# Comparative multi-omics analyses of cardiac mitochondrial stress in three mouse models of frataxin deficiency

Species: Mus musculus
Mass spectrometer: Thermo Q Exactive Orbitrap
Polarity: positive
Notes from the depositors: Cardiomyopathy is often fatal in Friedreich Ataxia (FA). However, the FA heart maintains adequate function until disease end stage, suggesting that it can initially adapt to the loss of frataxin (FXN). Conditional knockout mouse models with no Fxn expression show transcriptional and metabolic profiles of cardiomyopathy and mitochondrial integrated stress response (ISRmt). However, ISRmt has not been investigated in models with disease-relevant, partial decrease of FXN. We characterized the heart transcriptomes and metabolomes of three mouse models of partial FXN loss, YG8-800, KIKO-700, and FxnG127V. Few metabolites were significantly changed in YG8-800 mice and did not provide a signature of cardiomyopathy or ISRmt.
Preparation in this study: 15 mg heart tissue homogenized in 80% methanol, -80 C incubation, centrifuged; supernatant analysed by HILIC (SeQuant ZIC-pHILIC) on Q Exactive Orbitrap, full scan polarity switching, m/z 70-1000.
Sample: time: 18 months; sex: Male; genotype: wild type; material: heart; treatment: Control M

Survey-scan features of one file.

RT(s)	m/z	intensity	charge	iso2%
620	239.139	5.0e4	-	-
620	174.076	4.8e4	-	-
620	181.097	4.7e4	-	-
620	159.100	4.5e4	-	-
621	287.048	2.3e5	-	-
621	179.064	1.5e5	-	-
621	228.232	1.4e5	-	-
621	360.056	1.2e5	-	-
621	170.092	1.1e5	-	-
621	259.092	9.6e4	-	-
621	237.037	8.8e4	-	-
621	251.185	8.7e4	-	-
621	198.124	8.5e4	-	-
621	84.081	7.8e4	-	-
621	115.095	7.7e4	-	-
621	172.097	6.8e4	-	-
621	648.063	6.2e4	-	-
621	348.070	5.4e4	-	-
622	330.010	3.2e5	-	-
622	92.016	2.5e5	-	-
622	230.186	2.1e5	-	-
622	314.032	1.5e5	-	-
622	171.095	1.5e5	-	-
623	349.117	1.7e5	-	-
623	395.024	1.2e5	-	-
623	213.160	1.1e5	-	-
623	190.050	9.4e4	-	-
623	822.115	9.0e4	-	-
625	174.128	1.6e5	-	-
625	251.123	1.5e5	-	-
625	194.085	1.2e5	-	-
625	367.150	6.4e4	-	-
626	230.044	3.7e5	-	-
626	523.049	3.1e5	-	-
626	698.100	2.1e5	-	-
626	139.050	2.0e5	-	-
626	152.071	1.6e5	-	-
626	392.287	1.5e5	-	-
626	128.028	1.1e5	-	-
626	880.104	8.0e4	-	-
